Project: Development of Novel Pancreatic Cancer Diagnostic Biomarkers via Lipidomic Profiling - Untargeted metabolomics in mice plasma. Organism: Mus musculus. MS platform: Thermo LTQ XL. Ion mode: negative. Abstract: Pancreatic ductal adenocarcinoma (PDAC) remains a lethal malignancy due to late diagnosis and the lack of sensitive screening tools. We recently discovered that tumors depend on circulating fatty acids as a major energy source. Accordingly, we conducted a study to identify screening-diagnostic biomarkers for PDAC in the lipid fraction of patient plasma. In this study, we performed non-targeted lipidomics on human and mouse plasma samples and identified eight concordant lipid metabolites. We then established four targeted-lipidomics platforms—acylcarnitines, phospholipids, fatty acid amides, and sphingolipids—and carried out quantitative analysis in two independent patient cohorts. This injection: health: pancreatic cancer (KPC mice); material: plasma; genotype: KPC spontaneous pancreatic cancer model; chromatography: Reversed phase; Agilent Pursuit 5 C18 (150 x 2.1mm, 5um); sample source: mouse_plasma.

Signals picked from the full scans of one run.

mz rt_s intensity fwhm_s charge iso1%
113.0 268 2.7e5 15 - -
363.2 269 1.6e6 2 - -
349.3 269 7.4e5 3 - -
351.3 269 2.3e5 3 - -
347.3 270 1.1e6 4 1 23
327.3 270 3.2e5 12 - -
363.2 271 6.1e6 3 1 22
279.2 271 7.9e5 4 - -
299.3 271 3.4e5 5 - -
389.2 271 2.1e5 7 - -
461.3 272 5.3e5 4 - -
326.3 272 4.8e5 5 - -
405.3 272 2.6e5 3 - -
282.2 272 2.5e5 8 - -
480.3 273 1.5e6 4 1 25
374.2 273 4.9e5 7 - -
283.3 273 2.1e5 3 - -
239.2 273 1.2e5 5 - -
568.4 274 1.4e6 8 1 29
393.3 274 1.5e5 3 - -
508.3 274 1.1e5 3 - -
558.3 275 8.2e4 3 - -
205.0 275 2.8e5 4 - -
173.0 275 1.9e5 6 - -
169.0 277 6.4e4 2 - -
330.2 278 1.9e5 3 - -
329.2 280 1.5e5 3 - -
378.3 280 1.0e5 2 - -
297.3 280 2.5e5 3 - -
309.2 280 9.6e4 3 - -
461.3 281 3.3e6 5 1 28
326.3 281 3.0e6 5 1 21
299.3 282 3.1e5 5 - -
113.0 283 2.3e5 7 - -
459.3 284 1.8e5 2 - -
377.3 285 7.0e5 4 - -
340.3 286 1.4e7 4 1 22
296.3 286 6.9e6 4 1 19
431.3 286 3.5e5 4 - -
255.2 286 3.1e5 3 - -
475.3 287 1.8e7 4 1 29
374.2 288 2.5e5 2 - -
857.5 289 7.7e5 6 1 52
115.3 289 3.3e5 8 - -
355.3 289 3.1e5 11 - -
146.0 289 2.8e5 8 - -
115.3 289 2.0e5 2 - -
883.5 290 4.7e5 4 - -
833.5 290 4.4e5 4 - -
77.2 290 2.4e5 7 - -
93.4 290 2.2e5 6 - -
465.3 290 1.3e6 5 1 28
539.3 290 5.3e5 5 - -
404.3 291 5.7e5 5 - -
341.3 291 4.1e5 6 - -
191.0 292 8.2e5 4 - -
355.3 292 3.6e5 10 - -
327.3 292 3.1e5 14 - -
369.3 294 3.4e5 8 - -
490.3 295 1.9e5 2 - -
173.0 295 1.5e5 2 - -
383.4 295 2.7e5 6 - -
395.3 296 3.0e5 2 - -
391.3 299 7.1e6 5 1 25
411.3 299 8.4e5 4 - -
375.3 299 7.4e5 5 - -
309.2 299 3.7e5 4 - -
897.5 299 5.6e5 4 1 48
427.3 299 4.8e5 5 - -
377.3 300 1.5e6 6 1 21
370.3 300 2.6e5 3 - -
115.3 300 2.5e5 8 - -
489.3 300 1.8e6 4 1 27
354.3 300 1.5e6 3 1 21
310.3 300 6.4e5 3 - -
873.5 300 4.2e5 5 - -
421.3 303 2.4e5 2 - -
115.3 303 2.4e5 2 - -
849.5 304 3.3e5 6 - -
899.5 305 2.2e5 4 - -
850.5 305 1.8e5 4 - -
145.9 306 2.4e5 3 - -
93.4 307 1.3e5 4 - -
373.6 307 1.2e5 5 - -
885.5 308 1.5e6 9 1 48
875.5 309 1.5e5 3 - -
489.3 311 2.4e6 4 1 31
354.3 311 2.0e6 4 1 21
115.3 311 3.2e5 11 - -
881.5 311 2.0e5 3 - -
337.3 313 3.4e5 3 - -
77.2 313 2.7e5 20 - -
93.4 313 2.6e5 25 - -
503.3 316 1.3e7 5 1 33
459.3 316 1.8e5 3 - -
368.3 316 8.2e6 6 1 24
324.3 316 3.7e6 6 1 19
857.5 318 1.9e5 6 - -
402.3 319 3.4e5 4 - -
77.2 319 2.3e5 16 - -
397.4 320 2.0e5 9 - -
367.2 320 2.4e5 2 - -
466.3 320 1.9e5 6 - -
383.3 321 2.1e5 9 - -
353.3 321 3.4e5 3 - -
411.4 321 1.3e5 6 - -
355.3 322 1.9e5 5 - -
93.4 322 2.3e5 2 - -
901.5 327 7.1e5 7 1 53
115.3 327 4.2e5 18 - -
145.9 327 3.5e5 7 - -
77.2 327 2.8e5 10 - -
369.3 327 2.7e5 6 - -
338.3 327 1.7e5 2 - -
877.5 328 5.3e5 4 1 50
423.3 329 2.9e5 2 - -
503.3 329 1.3e6 4 1 27
368.3 329 8.6e5 4 - -
459.3 330 3.4e5 3 - -
419.3 331 1.7e7 4 1 27
403.3 331 1.9e6 5 1 26
439.3 331 1.2e6 5 1 27
455.3 331 9.9e5 4 1 25
337.3 331 5.9e5 5 - -
441.3 331 4.3e5 4 - -
457.3 331 3.4e5 4 - -
487.3 332 2.9e5 5 - -
352.3 333 3.4e5 5 - -
386.3 334 2.2e5 3 - -
465.3 335 1.6e5 18 - -
93.4 335 9.7e4 15 - -
449.3 336 1.2e6 4 1 28
909.6 336 1.2e5 4 - -
411.4 336 1.2e5 22 - -
169.0 336 8.8e4 80 - -
115.3 337 1.4e5 6 - -
425.4 337 9.2e4 24 - -
445.3 338 2.5e6 5 1 28
397.4 338 1.3e5 23 - -
369.3 338 1.3e5 12 - -
481.3 338 1.9e5 4 - -
885.6 340 2.3e5 8 1 63
383.4 340 1.3e5 23 - -
115.3 341 1.2e5 10 - -
402.3 341 1.3e5 3 - -
433.3 342 3.9e5 5 1 22
355.3 345 7.6e4 13 - -
861.6 345 8.8e4 4 - -
487.3 346 8.6e5 5 1 33
115.3 346 1.2e5 9 - -
352.3 346 1.4e6 5 1 23
338.3 348 1.5e6 5 1 22
473.3 348 9.6e5 4 1 26
531.4 348 1.7e5 5 - -
396.3 348 1.6e5 4 - -
433.3 348 8.0e4 3 - -
369.3 351 5.3e4 6 - -
93.4 353 7.3e4 15 - -
250.1 353 5.2e4 4 - -
243.2 353 5.0e4 12 - -
341.3 353 4.6e4 4 - -
285.2 353 5.6e4 17 - -
299.3 354 6.1e4 15 - -
257.2 354 5.4e4 18 - -
139.0 355 5.5e4 16 - -
398.3 356 1.7e5 4 - -
533.3 356 8.5e4 4 - -
729.6 357 2.2e5 5 1 50
719.6 357 2.1e5 5 1 49
778.6 357 9.9e4 5 - -
115.3 357 7.7e4 6 - -
113.0 358 1.6e5 26 - -
699.6 358 9.0e4 5 - -
709.6 359 4.9e4 3 - -
249.0 359 4.5e4 5 - -
229.2 360 5.1e4 16 - -
271.2 361 4.9e4 11 - -
366.3 362 2.9e5 5 1 24
501.3 363 2.2e5 5 1 29
549.3 363 1.5e5 5 - -
77.2 363 5.2e4 7 - -
414.3 363 2.8e5 5 1 26
653.6 364 2.4e5 6 1 46
643.6 364 2.2e5 5 1 46
447.3 368 1.0e5 5 - -
380.4 369 8.1e5 6 1 27
515.4 369 4.9e5 6 1 34
398.3 369 3.5e5 5 1 25
533.3 369 1.7e5 5 - -
414.3 370 3.3e5 5 1 26
549.3 370 2.1e5 5 1 39
370.3 370 1.2e5 5 - -
745.5 370 1.0e5 6 - -
465.3 371 4.4e4 14 - -
257.2 372 4.0e4 13 - -
332.3 374 3.5e4 5 - -
243.2 375 3.8e4 11 - -
366.3 375 2.4e5 5 1 23
501.3 375 2.4e5 5 1 31
467.3 375 9.3e4 15 - -
173.1 378 5.0e4 12 - -
229.2 378 4.5e4 14 - -
285.2 378 4.3e4 12 - -
299.3 378 4.1e4 12 - -
425.4 378 3.9e4 9 - -
327.3 378 3.3e4 7 - -
760.6 379 6.1e4 4 - -
115.3 379 5.4e4 23 - -
313.3 379 3.4e4 8 - -
733.5 382 3.8e4 3 - -
380.4 386 1.8e6 5 1 25
515.4 386 1.1e6 6 1 34
336.4 386 4.9e4 4 - -
471.4 386 3.4e4 2 - -
77.2 387 3.2e4 12 - -
744.6 388 2.3e5 6 1 47
800.5 388 6.3e4 6 - -
698.6 388 3.4e4 3 - -
173.0 391 2.0e5 38 - -
250.1 391 7.2e4 70 - -
850.6 391 4.3e4 5 - -
160.9 391 3.2e4 17 - -
257.2 394 2.4e4 6 - -
173.1 394 3.6e4 11 - -
271.2 394 2.5e4 6 - -
243.2 394 2.4e4 13 - -
826.6 397 7.2e4 6 1 44
207.0 398 2.1e4 4 - -
193.0 400 3.2e4 15 - -
487.4 400 2.7e4 4 - -
239.1 400 2.6e4 32 - -
271.2 402 2.3e4 4 - -
257.2 402 2.0e4 7 - -
115.3 402 5.4e4 6 - -
146.0 402 4.5e4 6 - -
115.3 402 3.3e4 12 - -
411.4 402 2.5e4 2 - -
299.3 402 2.5e4 14 - -
439.4 402 2.4e4 6 - -
327.3 402 2.0e4 13 - -
747.6 403 1.5e5 6 1 45
659.5 403 4.2e4 3 - -
425.4 403 2.5e4 11 - -
285.2 403 2.5e4 15 - -
313.3 403 2.4e4 5 - -
145.9 406 2.7e4 19 - -
850.6 409 5.7e4 9 1 47
103.0 412 2.0e5 18 - -
762.5 412 1.9e5 6 1 48
187.0 412 1.1e5 18 - -
175.0 412 8.3e4 11 - -
513.3 412 4.2e4 5 - -
327.2 412 3.1e4 6 - -
138.0 412 2.5e4 18 - -
153.0 412 2.3e4 16 - -
207.0 412 3.6e4 11 - -
356.3 414 4.1e4 4 - -
582.5 415 1.2e5 6 1 42
826.6 418 6.0e4 8 1 47
738.5 421 9.3e4 6 1 48
303.2 421 1.8e4 9 - -
111.0 422 4.8e4 21 - -
802.6 426 8.6e4 11 1 48
764.5 426 5.2e4 6 1 45
714.5 429 1.0e5 6 1 46
146.0 429 2.3e4 3 - -
279.2 429 1.8e4 7 - -
93.4 429 1.8e4 13 - -
187.0 435 8.9e4 4 - -
175.0 436 9.9e4 5 - -
193.0 437 8.3e4 2 - -
746.5 437 1.9e5 8 1 47
740.5 438 2.1e5 9 - -
257.2 439 1.2e5 5 - -
495.3 439 6.8e5 9 - -
772.5 439 2.5e5 5 1 50
469.3 441 1.1e6 7 1 28
303.2 441 3.1e5 6 - -
496.3 441 2.1e5 9 - -
115.3 441 2.0e5 12 - -
77.2 441 1.9e5 11 - -
93.4 441 1.9e5 10 - -
299.3 441 1.8e5 11 - -
77.2 441 1.6e5 8 - -
313.3 441 1.5e5 12 - -
285.2 441 1.5e5 12 - -
439.4 441 1.5e5 11 - -
106.1 441 1.5e5 8 - -
327.3 441 1.4e5 11 - -
722.5 442 2.6e6 5 1 45
115.3 442 3.0e5 8 - -
145.9 442 2.5e5 10 - -
271.2 442 1.3e5 12 - -
341.3 442 1.4e5 7 - -
453.4 444 1.2e5 12 - -
467.4 444 1.0e5 5 - -
748.5 444 4.6e5 5 1 51
215.0 444 1.4e5 7 - -
515.4 445 1.5e5 6 - -
341.3 446 1.1e5 4 - -
257.2 447 1.0e5 3 - -
173.0 447 4.4e5 8 - -
521.3 447 1.8e5 8 - -
243.2 447 1.0e5 3 - -
173.1 451 4.1e4 10 - -
113.0 451 5.6e4 9 - -
816.6 455 4.5e4 6 - -
138.0 456 2.7e4 38 - -
255.2 458 2.4e4 6 - -
778.6 459 3.0e4 6 - -
145.0 459 1.6e4 13 - -
187.0 460 1.0e5 27 - -
207.0 460 3.2e4 23 - -
878.6 460 2.0e4 6 - -
171.0 466 1.5e4 15 - -
790.5 467 2.9e4 6 - -
804.6 467 7.9e4 7 1 45
103.0 472 2.0e5 33 - -
610.5 472 1.8e4 3 - -
271.2 472 1.2e4 5 - -
299.3 473 1.1e4 5 - -
766.5 476 1.0e5 8 1 47
572.4 476 2.1e4 4 - -
854.6 476 4.8e4 10 1 57
303.2 476 2.0e4 8 - -
115.3 480 1.8e4 8 - -
742.5 486 4.3e4 9 1 46
830.6 490 8.8e4 22 1 47
187.0 491 1.2e5 8 - -
175.0 491 1.1e5 7 - -
207.0 491 4.1e4 6 - -
160.9 492 4.0e4 9 - -
193.0 493 3.9e4 8 - -
774.5 493 3.7e4 7 - -
360.3 493 2.0e4 9 - -
495.3 496 6.1e4 17 - -
115.3 496 3.7e4 13 - -
115.3 497 3.9e4 9 - -
138.0 497 2.4e4 15 - -
201.1 499 2.8e4 20 - -
313.3 499 2.5e4 10 - -
229.1 499 3.3e4 64 - -
187.1 499 3.2e4 4 - -
157.0 499 2.5e4 5 - -
139.0 499 2.4e4 9 - -
77.2 503 3.0e4 9 - -
93.4 503 2.7e4 9 - -
750.5 506 9.0e4 8 1 43
103.0 506 4.6e4 9 - -
193.0 506 4.2e4 12 - -
160.9 507 4.0e4 11 - -
239.1 508 3.2e4 70 - -
856.6 509 5.2e4 12 1 49
115.3 509 4.8e4 16 - -
77.2 509 3.4e4 12 - -
543.5 509 8.2e4 8 1 39
609.6 512 4.2e4 5 - -
113.0 517 2.6e5 20 - -
250.1 517 8.2e4 189 - -
173.1 517 6.4e4 26 - -
852.7 517 4.7e4 6 - -
181.0 517 4.2e4 9 - -
187.1 517 4.2e4 24 - -
249.0 517 3.9e4 16 - -
139.0 517 3.8e4 22 - -
201.1 517 3.5e4 36 - -
257.2 517 3.5e4 39 - -
229.2 517 3.4e4 20 - -
299.3 517 3.3e4 35 - -
271.2 517 3.0e4 35 - -
145.1 517 3.0e4 25 - -
155.0 517 2.8e4 19 - -
243.2 517 3.6e4 40 - -
285.2 517 3.3e4 40 - -
115.3 517 3.0e4 4 - -
157.0 518 5.3e4 23 - -
726.5 518 2.9e4 4 - -
138.0 518 2.9e4 11 - -
127.0 518 2.5e4 15 - -
115.3 518 4.0e4 19 - -
844.6 524 4.1e4 8 - -
77.2 527 2.1e4 9 - -
199.0 527 2.5e4 11 - -
241.1 527 2.5e4 14 - -
138.0 527 2.5e4 16 - -
201.1 531 2.2e4 6 - -
806.6 531 2.8e4 5 - -
173.0 536 3.0e5 64 - -
175.0 536 4.4e4 27 - -
103.0 536 4.0e4 17 - -
193.0 536 3.1e4 24 - -
239.1 536 2.5e4 19 - -
832.6 537 8.5e4 11 1 46
527.4 539 3.4e4 7 - -
77.2 540 2.5e4 5 - -
111.0 541 5.7e4 76 - -
160.9 541 3.2e4 27 - -
93.4 544 2.1e4 7 - -
669.6 546 1.9e4 9 - -
855.7 546 4.8e4 13 1 50
